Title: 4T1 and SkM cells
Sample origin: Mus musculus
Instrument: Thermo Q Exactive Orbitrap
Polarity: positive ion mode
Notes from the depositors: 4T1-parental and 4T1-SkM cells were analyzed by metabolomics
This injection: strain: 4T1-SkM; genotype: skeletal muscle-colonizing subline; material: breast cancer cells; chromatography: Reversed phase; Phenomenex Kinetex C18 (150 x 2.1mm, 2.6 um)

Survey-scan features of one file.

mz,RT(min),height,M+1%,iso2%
81.520,0.19,1.3e6,-,-
81.520,0.21,1.3e6,-,-
81.520,0.27,1.2e6,-,-
81.520,0.49,1.1e6,-,-
81.520,0.54,1.2e6,-,-
102.115,0.57,6.2e5,-,-
138.480,0.57,5.0e5,-,-
73.586,0.57,1.4e6,-,-
126.972,0.57,1.2e6,-,-
167.999,0.57,1.1e6,-,-
65.073,0.57,7.6e5,-,-
112.112,0.58,5.1e5,14,-
182.985,0.58,3.9e7,4,3
154.990,0.58,3.6e7,4,2
159.969,0.58,7.2e6,2,1
172.956,0.58,2.4e6,3,29
180.990,0.58,2.2e6,4,-
152.995,0.58,2.1e6,5,-
111.968,0.58,1.4e6,-,-
138.995,0.58,1.1e6,-,-
287.888,0.58,9.5e5,8,-
137.988,0.58,9.1e5,-,-
196.017,0.58,8.0e5,-,-
114.964,0.58,6.2e5,-,-
195.993,0.58,6.1e5,-,-
224.011,0.58,6.1e5,-,-
155.991,0.58,5.4e5,13,36
170.985,0.58,4.8e5,-,-
110.020,0.59,4.3e7,-,-
98.512,0.59,3.6e7,0,1
113.964,0.59,2.7e7,2,2
141.959,0.59,1.3e7,3,1
131.974,0.59,8.2e6,2,2
89.507,0.59,4.9e6,-,-
110.522,0.59,3.2e6,-,-
109.022,0.59,2.6e6,-,-
97.514,0.59,2.3e6,-,-
99.014,0.59,2.1e6,-,-
328.915,0.59,1.0e6,9,-
77.999,0.59,9.2e5,-,-
98.014,0.59,7.1e5,-,-
94.045,0.60,1.8e7,1,-
82.537,0.60,1.2e7,1,-
151.035,0.60,9.4e6,3,13
123.040,0.60,7.7e6,3,11
145.035,0.60,5.4e6,3,6
111.020,0.60,3.4e6,-,-
128.019,0.60,2.7e6,12,12
95.044,0.60,2.6e6,-,-
143.040,0.60,2.3e6,4,-
173.030,0.60,2.3e6,5,-
150.014,0.60,2.3e6,-,-
94.545,0.60,1.9e6,-,-
120.024,0.60,1.8e6,-,-
122.019,0.60,1.7e6,-,-
83.536,0.60,1.5e6,-,-
99.512,0.60,1.4e6,-,-
81.521,0.60,1.4e6,-,-
112.018,0.60,1.3e6,-,-
139.988,0.60,1.2e6,-,-
83.038,0.60,1.2e6,-,-
158.003,0.60,1.2e6,-,-
100.024,0.60,1.1e6,-,-
73.532,0.60,1.1e6,-,-
141.051,0.60,1.1e6,12,14
94.547,0.60,1.1e6,-,-
152.036,0.60,1.0e6,10,-
130.008,0.60,8.3e5,-,-
124.041,0.60,8.2e5,-,-
164.067,0.60,8.2e5,-,-
139.963,0.60,7.6e5,-,-
83.039,0.60,7.2e5,-,-
249.939,0.60,7.2e5,-,-
109.522,0.60,7.2e5,-,-
82.014,0.60,6.8e5,10,14
99.012,0.60,6.4e5,-,-
181.988,0.60,6.2e5,-,-
111.519,0.60,5.6e5,-,-
148.019,0.60,5.3e5,-,-
186.981,0.60,5.2e5,-,-
72.081,0.60,6.4e5,-,-
129.139,0.61,4.3e6,7,-
236.907,0.61,2.0e6,-,-
209.946,0.61,7.4e5,-,-
147.113,0.61,6.5e5,-,-
146.165,0.61,2.6e7,8,-
203.223,0.61,2.7e6,9,-
304.894,0.61,2.7e6,-,-
185.115,0.61,2.1e6,8,-
372.881,0.61,1.5e6,-,-
440.868,0.61,1.3e6,-,-
272.944,0.61,9.8e5,-,-
508.856,0.61,9.1e5,-,-
204.957,0.61,7.3e5,-,-
135.003,0.61,6.7e5,-,-
288.922,0.61,6.4e5,10,-
576.843,0.61,6.3e5,-,-
198.957,0.61,5.6e5,-,-
220.934,0.61,5.4e5,-,-
226.951,0.62,5.6e7,3,1
362.926,0.62,1.3e7,6,2
430.913,0.62,1.2e7,6,2
294.939,0.62,9.1e6,4,-
498.900,0.62,7.5e6,8,3
566.888,0.62,6.9e6,9,3
634.876,0.62,5.8e6,10,-
702.863,0.62,5.1e6,11,-
770.851,0.62,3.5e6,-,-
838.838,0.62,2.5e6,-,-
668.869,0.62,1.8e6,-,-
906.825,0.62,1.5e6,-,-
600.882,0.62,1.5e6,-,-
378.900,0.62,9.3e5,-,-
446.887,0.62,7.4e5,-,-
514.875,0.62,5.0e5,-,-
582.862,0.62,4.7e5,-,-
90.977,0.62,5.5e7,1,-
158.964,0.62,2.3e7,-,-
436.879,0.62,5.9e6,-,-
504.866,0.62,4.0e6,-,-
242.925,0.62,3.1e6,-,-
105.042,0.62,2.9e6,-,-
310.913,0.62,8.4e5,-,-
106.950,0.62,7.9e5,-,-
174.938,0.62,5.9e5,-,-
164.930,0.63,3.6e7,-,-
142.948,0.63,2.6e7,-,-
232.917,0.63,1.1e7,-,-
300.905,0.63,9.8e6,-,-
368.892,0.63,5.5e6,-,-
322.886,0.63,3.5e6,-,-
262.907,0.63,3.5e6,-,-
352.876,0.63,3.1e6,-,-
284.889,0.63,2.9e6,-,-
254.899,0.63,2.9e6,-,-
278.923,0.63,2.5e6,-,-
210.936,0.63,1.2e6,-,-
186.912,0.63,1.0e6,-,-
330.894,0.63,9.3e5,-,-
404.847,0.63,7.0e5,-,-
306.870,0.63,6.9e5,-,-
183.975,0.63,5.7e5,-,-
352.897,0.63,2.4e6,-,-
420.884,0.63,1.8e6,-,-
358.863,0.63,1.6e6,-,-
426.851,0.63,1.4e6,-,-
312.858,0.63,1.2e6,-,-
488.872,0.63,9.2e5,-,-
354.894,0.63,7.2e5,-,-
556.859,0.63,5.6e5,-,-
422.882,0.63,4.8e5,-,-
216.923,0.64,1.6e7,2,31
290.876,0.64,2.7e6,-,-
342.869,0.64,1.9e6,-,-
284.910,0.64,1.7e6,-,-
280.092,0.64,1.6e6,8,-
344.866,0.64,1.2e6,-,-
244.870,0.64,1.1e6,-,-
348.835,0.64,9.6e5,-,-
268.894,0.64,8.0e5,-,-
292.873,0.64,7.6e5,-,-
470.811,0.64,6.1e5,-,-
350.831,0.64,5.9e5,-,-
468.814,0.64,5.8e5,-,-
418.819,0.64,5.8e5,-,-
476.777,0.64,5.6e5,-,-
286.907,0.64,5.5e5,-,-
474.780,0.64,4.9e5,-,-
274.881,0.64,2.5e6,-,-
276.878,0.64,1.6e6,-,-
150.932,0.64,1.2e6,-,-
400.827,0.64,1.2e6,-,-
402.824,0.64,1.1e6,-,-
460.782,0.64,7.3e5,-,-
406.793,0.64,6.7e5,-,-
408.790,0.64,6.2e5,-,-
302.829,0.64,6.0e5,-,-
458.785,0.64,5.9e5,-,-
466.748,0.64,5.0e5,-,-
148.935,0.65,4.1e6,-,-
392.795,0.65,1.7e6,-,-
332.840,0.65,1.7e6,-,-
334.837,0.65,1.6e6,-,-
390.798,0.65,1.3e6,-,-
450.754,0.65,1.2e6,-,-
448.757,0.65,7.8e5,-,-
452.751,0.65,7.7e5,-,-
394.792,0.65,7.5e5,-,-
510.709,0.65,6.0e5,-,-
336.833,0.65,5.0e5,-,-
518.741,0.65,4.9e5,-,-
80.948,0.66,5.9e7,-,-
82.945,0.66,2.0e7,-,-
206.894,0.66,9.0e6,1,71
96.922,0.66,6.0e6,-,-
264.852,0.66,5.2e6,-,-
266.849,0.66,4.9e6,-,-
324.808,0.66,3.6e6,-,-
382.766,0.66,3.0e6,-,-
322.811,0.66,2.8e6,-,-
440.725,0.66,1.8e6,-,-
384.763,0.66,1.8e6,-,-
380.769,0.66,1.8e6,-,-
98.919,0.66,1.7e6,-,-
326.805,0.66,1.6e6,-,-
268.846,0.66,1.6e6,-,-
442.722,0.66,1.3e6,-,-
222.868,0.66,1.1e6,-,-
498.683,0.66,1.1e6,-,-
500.680,0.66,1.0e6,-,-
210.888,0.66,9.5e5,-,-
438.728,0.66,9.1e5,-,-
508.712,0.66,8.2e5,-,-
224.865,0.66,7.5e5,-,-
121.974,0.66,7.2e5,-,-
386.760,0.66,6.8e5,-,-
558.639,0.66,6.7e5,-,-
280.826,0.66,6.3e5,-,-
556.642,0.66,6.2e5,-,-
398.741,0.66,6.1e5,-,-
566.671,0.66,6.0e5,-,-
340.782,0.66,5.9e5,-,-
282.823,0.66,5.9e5,-,-
338.785,0.66,5.7e5,-,-
568.668,0.66,5.6e5,-,-
444.719,0.66,5.4e5,-,-
502.677,0.66,5.2e5,-,-
616.598,0.66,4.8e5,-,-
138.906,0.66,9.6e6,-,-
140.903,0.66,6.4e6,-,-
282.844,0.66,2.2e6,-,-
340.803,0.66,1.8e6,-,-
224.885,0.66,1.6e6,-,-
206.055,0.66,1.4e6,-,-
398.761,0.66,1.4e6,-,-
396.764,0.66,1.1e6,-,-
142.901,0.66,1.0e6,-,-
516.675,0.66,7.1e5,-,-
400.758,0.66,6.8e5,-,-
342.800,0.66,6.3e5,-,-
214.836,0.66,6.1e5,-,-
212.839,0.66,5.9e5,-,-
256.820,0.67,1.2e7,-,-
254.823,0.67,9.2e6,-,-
314.779,0.67,6.6e6,-,-
198.862,0.67,6.4e6,-,-
196.865,0.67,6.3e6,-,-
258.817,0.67,5.8e6,-,-
222.888,0.67,5.5e6,-,-
372.738,0.67,4.6e6,-,-
316.776,0.67,4.1e6,-,-
312.782,0.67,3.8e6,-,-
280.847,0.67,3.8e6,-,-
374.735,0.67,3.7e6,-,-
430.696,0.67,3.1e6,-,-
432.693,0.67,2.8e6,-,-
370.741,0.67,2.5e6,-,-
200.859,0.67,2.1e6,-,-
490.651,0.67,2.0e6,-,-
338.806,0.67,1.9e6,-,-
488.654,0.67,1.7e6,-,-
272.794,0.67,1.6e6,-,-
434.690,0.67,1.5e6,-,-
376.732,0.67,1.5e6,-,-
456.719,0.67,1.5e6,-,-
548.610,0.67,1.4e6,-,-
428.699,0.67,1.3e6,-,-
318.773,0.67,1.3e6,-,-
376.779,0.67,1.2e6,-,-
492.649,0.67,1.1e6,-,-
330.753,0.67,1.1e6,-,-
606.569,0.67,1.1e6,-,-
270.797,0.67,1.0e6,-,-
260.815,0.67,1.0e6,-,-
550.607,0.67,1.0e6,-,-
388.711,0.67,9.8e5,-,-
546.613,0.67,9.6e5,-,-
458.716,0.67,9.3e5,-,-
390.709,0.67,9.1e5,-,-
514.678,0.67,8.7e5,-,-
454.722,0.67,8.6e5,-,-
608.566,0.67,8.0e5,-,-
274.791,0.67,8.0e5,-,-
448.667,0.67,7.3e5,-,-
446.670,0.67,7.2e5,-,-
604.571,0.67,7.0e5,-,-
332.750,0.67,6.7e5,-,-
486.657,0.67,6.5e5,-,-
506.625,0.67,6.5e5,-,-
175.119,0.67,6.0e5,-,-
574.634,0.67,5.8e5,-,-
328.756,0.67,5.6e5,-,-
386.714,0.67,5.5e5,-,-
296.821,0.67,5.4e5,-,-
666.524,0.67,5.4e5,-,-
664.527,0.67,5.1e5,-,-
494.646,0.67,5.1e5,-,-
572.636,0.67,5.0e5,-,-
436.687,0.67,4.8e5,-,-
184.073,0.67,5.5e6,-,-
258.865,0.67,2.6e6,-,-
148.060,0.67,2.4e6,5,-
258.110,0.67,2.1e6,8,-
260.862,0.67,1.7e6,-,-
203.052,0.67,1.6e6,7,-
318.821,0.67,1.3e6,-,-
316.824,0.67,1.3e6,-,-
130.050,0.67,1.3e6,6,-
106.086,0.67,1.2e6,-,-
434.738,0.67,1.0e6,-,-
374.782,0.67,9.7e5,-,-
147.076,0.67,8.7e5,-,-
432.741,0.67,6.6e5,-,-
436.735,0.67,6.5e5,-,-
90.055,0.67,6.2e5,-,-
238.862,0.67,5.7e5,-,-
378.776,0.67,5.4e5,-,-
104.107,0.68,2.9e7,6,-
180.904,0.68,2.0e6,-,-
200.907,0.68,1.2e6,-,-
192.024,0.68,6.6e5,-,-
118.086,0.68,1.1e7,6,-
162.112,0.68,2.8e6,6,-
436.782,0.68,4.9e5,-,-
342.847,0.69,1.4e6,-,-
322.862,0.69,6.4e5,-,-
124.938,0.69,6.0e5,-,-
98.984,0.70,4.9e7,0,1
132.077,0.70,2.1e7,4,1
320.865,0.70,2.2e6,-,-
116.995,0.70,4.8e5,-,-
150.112,0.70,1.2e7,6,-
140.011,0.70,7.9e6,2,-
262.906,0.70,7.0e6,-,-
240.925,0.70,2.0e6,-,-
382.865,0.70,2.0e6,-,-
116.071,0.70,1.5e6,6,-
120.966,0.70,1.1e6,-,-
284.888,0.70,1.1e6,-,-
158.922,0.70,9.2e5,-,-
278.880,0.70,7.1e5,-,-
404.847,0.70,7.0e5,-,-
360.883,0.70,6.8e5,-,-
172.094,0.70,6.0e5,-,-
502.824,0.70,5.2e5,-,-
378.824,0.70,4.9e5,-,-
76.039,0.71,2.2e6,-,-
146.118,0.71,9.0e5,7,-
194.139,0.73,8.4e5,7,-
84.044,0.73,8.0e5,-,-
308.091,0.78,4.7e5,12,-
178.993,0.79,1.3e6,4,-
244.093,0.82,2.3e6,9,-
266.074,0.82,1.1e6,9,-
112.050,0.82,1.0e6,-,-
90.977,0.82,6.5e5,-,-
348.070,0.82,2.4e6,11,-
370.052,0.82,8.2e5,10,-
130.602,0.84,9.3e5,-,-
332.561,0.85,1.1e6,23,-
218.984,0.85,7.9e5,4,-
208.118,0.85,5.8e5,8,-
664.116,0.85,5.7e5,26,-
172.956,0.85,4.8e5,-,-
118.086,0.85,2.7e7,6,-
152.057,0.85,9.9e6,5,-
72.081,0.85,5.0e6,5,-
136.062,0.85,1.5e6,4,-
174.039,0.85,1.4e6,-,-
81.520,0.85,5.3e5,-,-
194.139,0.87,2.3e7,8,1
134.081,0.88,7.5e5,-,-
137.046,0.89,6.2e7,6,1
123.055,0.89,5.9e7,6,-
308.091,0.89,5.8e7,11,4
150.058,0.89,3.0e7,5,-
130.050,0.89,1.8e7,5,-
238.165,0.89,9.8e6,10,-
307.083,0.89,9.5e6,20,-
133.032,0.89,8.1e6,5,4
170.081,0.89,7.2e6,7,-
330.073,0.89,7.1e6,11,-
159.028,0.89,5.4e6,5,-
204.123,0.89,3.6e6,-,-
86.096,0.89,2.6e6,4,-
113.034,0.89,2.4e6,-,-
215.016,0.89,2.4e6,10,-
189.123,0.89,1.6e6,-,-
613.159,0.89,1.5e6,25,-
84.044,0.89,1.4e6,-,-
175.108,0.89,1.3e6,-,-
190.796,0.89,1.3e6,30,-
193.068,0.89,1.3e6,16,-
104.053,0.89,1.1e6,-,-
152.032,0.89,1.0e6,-,-
144.605,0.89,9.9e5,-,-
102.128,0.89,8.9e5,-,-
245.077,0.89,8.8e5,-,-
147.594,0.89,8.7e5,-,-
175.119,0.89,7.3e5,-,-
